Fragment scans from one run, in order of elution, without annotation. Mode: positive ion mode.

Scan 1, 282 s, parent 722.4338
621.313; 1000,
722.429; 697,
102.128; 203,
509.187; 100,
565.250; 67,
433.155; 24,
453.124; 23,
335.178; 21

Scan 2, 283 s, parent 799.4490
781.560; 1000,
184.073; 313,
799.448; 101,
185.076; 49

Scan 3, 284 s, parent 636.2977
565.245; 1000,
621.314; 556,
509.187; 352,
453.127; 285,
279.112; 242,
619.294; 222,
636.298; 169,
565.282; 159,
215.142; 147,
453.138; 142,
223.058; 117,
271.204; 37

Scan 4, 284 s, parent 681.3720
621.312; 1000,
565.250; 774,
509.188; 607,
335.179; 284,
453.126; 243,
279.116; 185,
271.207; 174,
223.053; 120,
215.144; 70,
397.063; 55,
622.341; 50,
681.372; 40,
241.196; 37,
619.314; 36,
243.176; 34,
213.165; 28,
297.127; 26,
241.064; 20

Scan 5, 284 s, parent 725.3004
643.293; 1000,
725.297; 370,
684.238; 218,
624.322; 102,
623.319; 41,
622.312; 27

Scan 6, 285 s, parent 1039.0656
728.914; 1000,
1039.067; 882,
729.415; 376,
478.330; 196,
979.495; 130,
341.179; 69,
418.761; 43,
359.191; 39,
184.073; 36,
961.490; 30,
479.334; 23

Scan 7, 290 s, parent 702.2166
702.215; 1000,
355.071; 737,
644.296; 735,
371.101; 678,
445.120; 519,
429.089; 492,
223.062; 264,
341.019; 263,
509.186; 215,
281.051; 178,
453.124; 142,
297.082; 132,
667.174; 130,
266.999; 102,
643.292; 90,
621.311; 77,
359.030; 74,
299.063; 69

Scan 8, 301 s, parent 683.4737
683.470; 1000,
623.320; 882,
622.313; 301,
567.255; 188,
511.190; 153,
500.446; 140,
510.187; 109,
59.063; 85,
509.192; 38,
280.117; 29,
264.278; 28,
566.253; 27,
454.132; 24,
624.438; 21

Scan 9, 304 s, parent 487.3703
487.368; 1000,
417.161; 176,
375.207; 83,
431.271; 44,
319.146; 35,
361.099; 33,
210.991; 30,
445.377; 29,
420.394; 21,
263.083; 19,
203.102; 17,
229.004; 15,
469.362; 15,
427.360; 14,
165.091; 11,
187.149; 9,
180.107; 9,
147.017; 8

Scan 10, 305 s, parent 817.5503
817.554; 1000,
688.397; 369,
744.461; 208,
219.174; 206,
800.521; 141,
632.335; 112,
526.294; 97,
470.230; 96,
179.107; 67,
364.187; 56,
163.111; 55,
576.275; 53,
582.352; 34,
799.603; 25,
184.072; 24,
757.527; 19,
346.176; 14,
308.125; 14

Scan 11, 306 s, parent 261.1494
98.975; 1000,
140.002; 962,
160.032; 705,
141.006; 627,
178.048; 542,
159.035; 296,
158.993; 296,
177.047; 234,
99.979; 176,
98.986; 175,
160.001; 74,
116.987; 63

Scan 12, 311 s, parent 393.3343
393.333; 1000,
149.023; 410,
150.026; 274,
151.028; 174,
184.073; 112,
86.095; 57,
375.355; 53,
167.035; 47,
168.038; 35,
57.070; 29,
137.131; 26,
280.166; 25,
185.073; 20,
169.037; 12,
67.055; 12,
145.101; 12,
125.010; 11,
83.085; 9

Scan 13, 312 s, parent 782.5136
782.515; 1000,
697.525; 964,
764.558; 663,
184.073; 509,
638.449; 308,
514.459; 97,
723.491; 74,
700.535; 70,
599.494; 61,
524.320; 32

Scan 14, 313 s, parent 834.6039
834.593; 1000,
816.587; 249,
492.476; 154,
184.072; 96,
775.489; 62,
774.512; 33,
236.237; 25,
510.488; 25,
264.270; 22,
474.466; 18,
651.495; 16,
775.519; 16,
654.529; 11,
651.513; 11,
650.523; 11,
649.517; 11,
185.076; 10,
831.892; 7

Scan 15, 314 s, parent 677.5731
184.074; 1000,
185.077; 343,
186.078; 149,
659.544; 28,
125.000; 25

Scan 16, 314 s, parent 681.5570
681.554; 1000,
622.480; 345,
498.487; 191,
621.311; 100,
565.246; 36,
509.187; 35,
468.478; 31,
474.467; 21,
492.481; 18,
453.122; 12,
279.116; 7

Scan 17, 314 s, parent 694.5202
694.520; 1000,
579.535; 159,
474.468; 103,
492.479; 101,
664.987; 98,
665.486; 59,
654.427; 44,
498.481; 28,
475.474; 26,
448.786; 24,
628.401; 24,
493.484; 21,
280.265; 14,
252.232; 13,
622.481; 13,
264.268; 12,
692.808; 11,
602.984; 9

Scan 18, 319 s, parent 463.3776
463.379; 1000,
445.374; 792,
446.368; 143,
403.359; 91,
399.369; 90,
177.089; 83,
428.360; 70,
184.074; 61,
179.067; 60,
131.086; 52,
203.147; 48,
446.120; 48,
166.086; 44,
151.074; 28,
361.347; 21,
341.175; 21,
203.103; 16

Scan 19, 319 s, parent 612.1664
281.051; 1000,
355.069; 964,
612.162; 788,
297.083; 679,
223.064; 425,
595.135; 411,
299.061; 355,
595.313; 350,
373.080; 170,
207.033; 158,
371.100; 141,
487.065; 108,
595.156; 83,
595.495; 71,
266.996; 40

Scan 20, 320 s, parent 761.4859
723.541; 1000,
219.174; 710,
731.526; 642,
761.487; 574,
724.546; 422,
184.073; 406,
732.028; 389,
744.471; 362,
688.397; 352,
664.467; 311,
540.477; 266,
632.332; 228,
444.219; 210,
665.473; 183,
702.486; 176,
185.077; 130,
472.784; 128,
703.563; 117

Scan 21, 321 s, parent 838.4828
838.481; 1000,
820.589; 174,
820.622; 67,
184.073; 56,
779.466; 48,
822.502; 43,
779.644; 36,
655.510; 19,
822.526; 19,
723.548; 17,
822.568; 12,
779.495; 12,
639.493; 11,
573.480; 10,
219.176; 10,
325.152; 8,
431.379; 7,
778.533; 6

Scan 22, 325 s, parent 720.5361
720.536; 1000,
500.485; 87,
690.997; 71,
518.494; 71,
691.499; 35,
621.346; 32,
184.073; 30,
680.433; 19,
461.791; 17,
519.495; 13,
501.491; 12,
280.265; 9,
346.016; 8,
185.078; 8,
650.429; 7,
262.255; 7,
718.696; 5

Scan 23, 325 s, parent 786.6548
786.651; 1000,
184.073; 195,
768.587; 159,
86.097; 88,
350.172; 47,
198.088; 40,
715.574; 38,
568.339; 23,
185.078; 17,
219.176; 15,
723.546; 14,
186.080; 10,
784.127; 9,
724.549; 8,
784.051; 7,
726.500; 7,
701.500; 6,
71.074; 5

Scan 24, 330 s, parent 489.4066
489.403; 1000,
59.064; 198,
429.085; 47,
441.445; 36,
341.011; 32,
177.089; 23,
471.329; 12,
431.347; 12,
401.328; 11

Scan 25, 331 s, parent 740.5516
681.445; 1000,
540.478; 401,
557.505; 310,
681.499; 172,
664.470; 155,
557.447; 130,
680.445; 122,
184.073; 89,
162.955; 88,
88.114; 87,
556.502; 68,
503.112; 49,
500.478; 46,
557.473; 41

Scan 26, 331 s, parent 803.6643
803.663; 1000,
184.073; 469,
785.590; 369,
620.474; 147,
744.467; 145,
413.266; 111,
619.473; 38,
743.463; 34,
800.953; 34,
785.642; 23,
598.489; 22,
185.075; 20,
146.981; 14,
219.175; 14,
743.448; 12

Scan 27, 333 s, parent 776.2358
776.237; 1000,
371.103; 437,
355.072; 433,
445.122; 250,
429.091; 224,
741.199; 162,
281.052; 145,
503.110; 143,
341.020; 123,
184.074; 115,
297.084; 69,
223.064; 66,
717.449; 63,
519.140; 56,
593.457; 56,
299.062; 49,
267.001; 47,
359.029; 42

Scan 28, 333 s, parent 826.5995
808.590; 1000,
826.594; 635,
184.074; 277,
643.473; 176,
767.466; 155

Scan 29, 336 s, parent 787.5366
787.528; 1000,
184.073; 120,
769.598; 56,
668.431; 36,
444.218; 22,
503.295; 20,
728.451; 20,
728.501; 12,
185.075; 12,
638.428; 12,
757.548; 11,
646.490; 10,
711.538; 10,
601.517; 9,
785.030; 8,
506.488; 8,
462.227; 8,
727.504; 7

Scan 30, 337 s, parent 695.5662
695.570; 1000,
636.497; 322,
512.504; 166,
580.543; 56,
482.491; 31,
488.479; 16,
506.493; 14,
530.511; 12,
610.321; 7

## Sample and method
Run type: pooled QC
Study: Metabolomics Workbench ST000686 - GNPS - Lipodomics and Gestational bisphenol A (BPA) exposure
